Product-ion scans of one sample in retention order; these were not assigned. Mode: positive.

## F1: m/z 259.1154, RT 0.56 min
84.0810   7.1%
113.0597   19.4%
130.0499   9.3%
133.0179   6.1%
224.0910   10.2%
247.8074   6.4%
259.1151   100.0%

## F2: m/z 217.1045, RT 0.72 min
60.0023   3.1%
150.0114   3.6%
193.8794   3.5%
199.0639   12.7%
217.1049   100.0%

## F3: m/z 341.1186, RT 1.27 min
55.9678   5.2%
94.9548   5.3%
209.0952   6.5%
243.8477   7.4%
341.1187   100.0%

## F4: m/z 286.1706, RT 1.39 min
244.9741   22.0%
251.8957   6.1%
268.1609   8.0%
286.1700   100.0%

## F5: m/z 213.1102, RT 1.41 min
131.0850   6.3%
149.0957   6.7%
151.0386   11.6%
153.0909   18.2%
165.0546   6.9%
167.0711   8.3%
181.8972   6.5%
190.2066   6.8%
195.1013   10.2%
213.1096   100.0%

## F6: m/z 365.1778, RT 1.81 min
51.0552   2.7%
57.0770   3.5%
326.6664   4.0%
347.1682   91.5%
365.1781   100.0%

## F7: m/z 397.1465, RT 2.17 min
211.2433   6.0%
234.0857   10.2%
235.0950   9.9%
291.0391   6.8%
397.1413   100.0%

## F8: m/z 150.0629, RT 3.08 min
95.0489   0.9%
96.0523   1.8%
105.0333   19.8%
106.0366   68.4%
150.0627   100.0%

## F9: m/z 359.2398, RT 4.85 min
97.1008   7.4%
105.0337   10.3%
107.0856   6.3%
143.0276   5.8%
149.0598   12.4%
191.8547   5.9%
231.7728   6.2%
243.1383   6.1%
305.9553   6.9%
359.2428   100.0%

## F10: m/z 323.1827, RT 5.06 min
69.0701   8.1%
81.0703   12.9%
95.0857   12.2%
109.1014   13.7%
121.1013   8.2%
153.0912   7.8%
195.1000   12.0%
228.1527   8.6%
305.2462   9.2%
323.1828   100.0%

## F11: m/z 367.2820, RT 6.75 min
57.0707   10.0%
85.1010   7.1%
93.0698   7.9%
95.0855   8.7%
123.1174   6.8%
159.1165   7.6%
265.2532   10.2%
341.0652   7.6%
349.2148   8.8%
367.2820   100.0%

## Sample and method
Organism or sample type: Homo sapiens
MS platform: Q Exactive
Extract: ethanol-water (1:1)
Clinical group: Staphylococcus aureus device infection
Method: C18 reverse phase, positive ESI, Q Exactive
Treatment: bacteriophage therapy with antibiotics
Time: day 15
Material: nasal cavity swab
Data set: Bacteriophage
